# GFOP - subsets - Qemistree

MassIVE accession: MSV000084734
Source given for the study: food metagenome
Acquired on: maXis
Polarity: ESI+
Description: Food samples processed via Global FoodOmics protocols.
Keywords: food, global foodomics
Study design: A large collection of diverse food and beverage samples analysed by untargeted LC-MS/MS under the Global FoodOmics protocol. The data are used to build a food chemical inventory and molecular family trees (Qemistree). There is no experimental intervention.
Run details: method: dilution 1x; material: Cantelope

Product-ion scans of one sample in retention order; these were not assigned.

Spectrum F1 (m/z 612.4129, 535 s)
strong (>30%): 612.4134
medium (5-30%): 447.2943 365.1045 203.0534

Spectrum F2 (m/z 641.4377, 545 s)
strong (>30%): 641.4341
medium (5-30%): 389.2508 517.3863 597.4173 639.4100 598.4171
weak (<5%): 447.2890

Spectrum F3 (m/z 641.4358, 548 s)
strong (>30%): 641.4365
medium (5-30%): 597.4149 598.4209
weak (<5%): 447.3014 517.3904 176.1411 371.2461

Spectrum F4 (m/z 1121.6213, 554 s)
strong (>30%): 1121.6218
medium (5-30%): 335.2587
weak (<5%): 336.2610 843.4106 163.0611 614.4815 613.4825 365.1100 615.4955 145.0496 337.2351 596.4699

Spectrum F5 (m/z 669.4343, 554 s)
strong (>30%): 669.4331
medium (5-30%): 335.1848 391.2091 622.0291 575.5024 392.2111
weak (<5%): 543.3593

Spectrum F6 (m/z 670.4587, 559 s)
strong (>30%): 670.4554
medium (5-30%): 447.2990
weak (<5%): 389.2605 667.4511 563.3697

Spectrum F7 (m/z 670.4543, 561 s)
strong (>30%): 670.4566
medium (5-30%): 622.0306 563.3739 505.3417 621.4160
weak (<5%): 365.0998

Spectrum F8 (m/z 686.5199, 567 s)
strong (>30%): 262.2542
medium (5-30%): 263.2556 488.4498 506.4557 489.4457 250.2558 177.0911 507.4641 669.5151 280.2638 234.2205 476.4411 233.2248 226.2175 490.4480 668.5167 244.2240 235.2091
weak (<5%): 488.3951

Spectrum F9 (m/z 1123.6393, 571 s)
strong (>30%): 1123.6421
medium (5-30%): 365.1065

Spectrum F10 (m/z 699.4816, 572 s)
strong (>30%): 699.4732
medium (5-30%): 389.2507 184.0736 696.3815
weak (<5%): 447.2923 601.5188 577.5203 448.2988 563.3732 505.3222 157.0997 573.4144 621.4080

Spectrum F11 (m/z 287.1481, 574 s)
strong (>30%): 201.0553 135.0440
medium (5-30%): 115.0528 171.0458 143.0479 202.0581 173.0616 138.0914 203.0632 159.0484 136.0479 160.0495
weak (<5%): 172.0464 151.0976 201.0056

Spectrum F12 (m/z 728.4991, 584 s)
strong (>30%): 728.5008
medium (5-30%): 603.5297 601.5193
weak (<5%): 447.2919 121.1004 679.4568 175.1352 183.0404 117.0909 148.9985 365.1074 725.5394 389.2462 604.5623 337.1004 537.4240 564.3857

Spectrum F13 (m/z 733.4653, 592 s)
strong (>30%): 589.4458 277.1803 590.4493
medium (5-30%): 249.1870 137.0597 313.2747 278.1844 231.1755 351.2154 607.4579 591.4485 295.1898
weak (<5%): 250.1848 590.3803 608.4571 239.2386 183.0430 149.0947 147.1206 314.2746 193.1242 138.0639 203.0540 633.4437 604.5407 161.0981 175.1348 589.3376 203.1785 603.5421

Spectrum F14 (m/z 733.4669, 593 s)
strong (>30%): 589.4465 277.1805 590.4498
medium (5-30%): 137.0588 249.1846 278.1835 231.1760 313.2763 351.2150 607.4551 183.0413 591.4507 295.1917
weak (<5%): 608.4605 193.1195 203.0541 568.5001 184.0750 125.0603 133.1012 163.1508 175.1081 604.5408 161.1327 138.0654 314.2822 213.1670 250.1877 296.1969 179.1137

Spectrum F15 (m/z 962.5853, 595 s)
strong (>30%): 962.5884
medium (5-30%): 681.3463
weak (<5%): 683.3613 337.2735 684.3677 682.3484 335.2560

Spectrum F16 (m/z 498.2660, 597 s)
strong (>30%): 495.5700 496.5740
medium (5-30%): 189.0084 183.0302 337.1684 174.9890 337.2756 335.2567 191.0007 155.0099 205.0188 335.1516 494.5556 311.0275 157.0133 496.4073 135.1182 171.0139 225.0235 185.0146 180.9817 213.0425 165.0212 176.9973 213.0199

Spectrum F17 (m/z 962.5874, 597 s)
strong (>30%): 962.5878
medium (5-30%): 681.3478
weak (<5%): 683.3618 682.3472 736.5314 684.3699 799.5339

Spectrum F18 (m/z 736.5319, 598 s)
strong (>30%): 736.5329
weak (<5%): 589.4463 277.1807 590.4531 482.3067

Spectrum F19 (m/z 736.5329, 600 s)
strong (>30%): 736.5332
weak (<5%): 277.1786 589.4427

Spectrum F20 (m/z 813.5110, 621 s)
strong (>30%): 813.5114
medium (5-30%): 535.2897 284.8146 175.1339
weak (<5%): 447.2937 533.2730 505.3367 203.0505 157.1037 233.1762 563.3755 186.1223 99.0824 389.2557 621.4225 680.4553 115.0721 117.0903 184.0742 331.2066 637.4800 365.1096 721.4636

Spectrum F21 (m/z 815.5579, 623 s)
strong (>30%): 815.5601
medium (5-30%): 813.5172 184.0740 737.5005 311.2607
weak (<5%): 335.2600 621.4122 563.3676 284.8210 365.1088 157.0998 117.0910 634.5872

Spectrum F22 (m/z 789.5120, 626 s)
strong (>30%): 789.5140
medium (5-30%): 786.0135 786.5233 375.2542 785.5137 787.0338 184.0734
weak (<5%): 263.2396 376.2550 203.0525 787.5026 660.5986 763.0114 337.2765 240.2399

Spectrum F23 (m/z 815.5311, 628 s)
strong (>30%): 815.5210
medium (5-30%): 184.0759 375.2508

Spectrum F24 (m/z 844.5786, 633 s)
strong (>30%): 844.5800
weak (<5%): 563.3801 621.4234 505.3319 117.0900 157.1012 675.4838 795.5400 737.4968 273.1855 447.2930 389.2522 676.4951 679.4628 365.1038 313.1996 622.4286 175.1334 677.4589 186.1243

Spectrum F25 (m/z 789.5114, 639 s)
strong (>30%): 789.5127
medium (5-30%): 787.5348
weak (<5%): 511.2836 533.2728 335.2592 339.2905 261.2202 617.5112 599.5084 534.2800 263.2347 613.4744 787.0460 697.4600 512.3002 601.5162 660.6098 505.2814 109.1006 217.0342 149.1310 375.2516 701.5050 529.3010 336.2545 185.0802 313.2778 519.2948 467.3028

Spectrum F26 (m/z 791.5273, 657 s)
strong (>30%): 791.5280
medium (5-30%): 789.5477
weak (<5%): 535.2869 511.2874 615.4893 512.2899 365.1078 699.4878 536.2917 529.2977 337.1128 616.4958 535.2340 337.2674

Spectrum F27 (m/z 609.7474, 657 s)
strong (>30%): 609.7462
medium (5-30%): 203.0548 447.2965
weak (<5%): 365.1071 505.3337

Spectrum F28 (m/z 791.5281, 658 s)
strong (>30%): 791.5280
weak (<5%): 789.5511 535.2890 511.2842 512.2953 699.4873 529.3035 365.1050 303.2329 536.2951 115.0378 419.2334 240.2424 537.2952 239.2370 339.2916 273.0605 615.5043 700.4753 109.1026

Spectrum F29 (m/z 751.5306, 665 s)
strong (>30%): 751.5315
medium (5-30%): 497.3048 495.2944
weak (<5%): 496.2998 148.9967 625.5272 749.5211 239.2385 311.2548 203.0521 624.4972 365.1011 499.3160 498.3043 623.5021 313.2785 473.3079 550.4856

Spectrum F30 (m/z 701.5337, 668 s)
strong (>30%): 701.5315 683.5243
medium (5-30%): 684.5258 365.1093 371.2534 445.2934 427.2838 203.0515
weak (<5%): 685.5306 698.9530 699.4369 575.5018 313.2666 366.1083 372.2573 446.2987 389.2731 405.3058 577.5193 428.2859 576.5090 117.9540 699.9663

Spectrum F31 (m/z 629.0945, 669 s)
strong (>30%): 629.0925
weak (<5%): 389.2442 447.2857 621.4170 380.2440 409.2702

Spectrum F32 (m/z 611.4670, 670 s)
strong (>30%): 611.4648
medium (5-30%): 335.2570 609.3975 282.3179 609.0645 311.2579 312.2668

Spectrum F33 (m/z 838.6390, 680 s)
strong (>30%): 838.6364
weak (<5%): 838.4414 837.5991

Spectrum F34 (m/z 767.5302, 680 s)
strong (>30%): 767.5292 643.4529
medium (5-30%): 511.2911 644.4575
weak (<5%): 765.5499 277.1797 645.4602 661.4612 589.4536 512.2935 148.9995 591.4954 621.4741 599.4731 591.4553 590.4481 663.4750

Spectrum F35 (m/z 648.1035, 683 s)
strong (>30%): 648.1058
medium (5-30%): 505.3316 563.3854
weak (<5%): 438.2890 621.4052 467.8099 447.2821 467.2936

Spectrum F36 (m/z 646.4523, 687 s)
strong (>30%): 438.2935 467.3090 117.0935 447.2964 409.2679 632.0927 621.4192 380.2521 438.7886 496.3262 215.1420 632.4213 505.3379 389.2388 622.4257 331.2069 632.7562 643.7849 563.3688 539.8456 643.4362 313.1970 371.2452 423.7686

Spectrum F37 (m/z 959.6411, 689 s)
strong (>30%): 959.6398
medium (5-30%): 957.6599 649.4099 765.5017 175.1340 533.3265 707.4462 957.1722 99.0805
weak (<5%): 157.1216 87.0444 505.3356 229.1412 823.5468 591.3724 117.0885 319.2080

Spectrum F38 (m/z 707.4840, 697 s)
strong (>30%): 639.4964 640.4976
medium (5-30%): 641.5045 90.9753

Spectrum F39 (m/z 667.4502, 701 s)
strong (>30%): 667.4496
medium (5-30%): 438.2845
weak (<5%): 651.7692 447.2918 525.3472 117.0908 651.4514 467.3019 621.4299 394.2461 452.2933 175.1321 496.3276 342.7302 400.2704 322.2008 646.4202 475.2876 371.2343 652.1132 365.2190 389.2556 533.3339

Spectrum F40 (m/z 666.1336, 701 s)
strong (>30%): 447.2929 505.3382 533.3308 365.1058 651.4303 409.2725 651.7710 475.2840 359.2058 394.2410 380.2462 525.3481 423.2676 233.1765 649.4118 621.4198 389.2474 510.3247 601.4676 313.1935
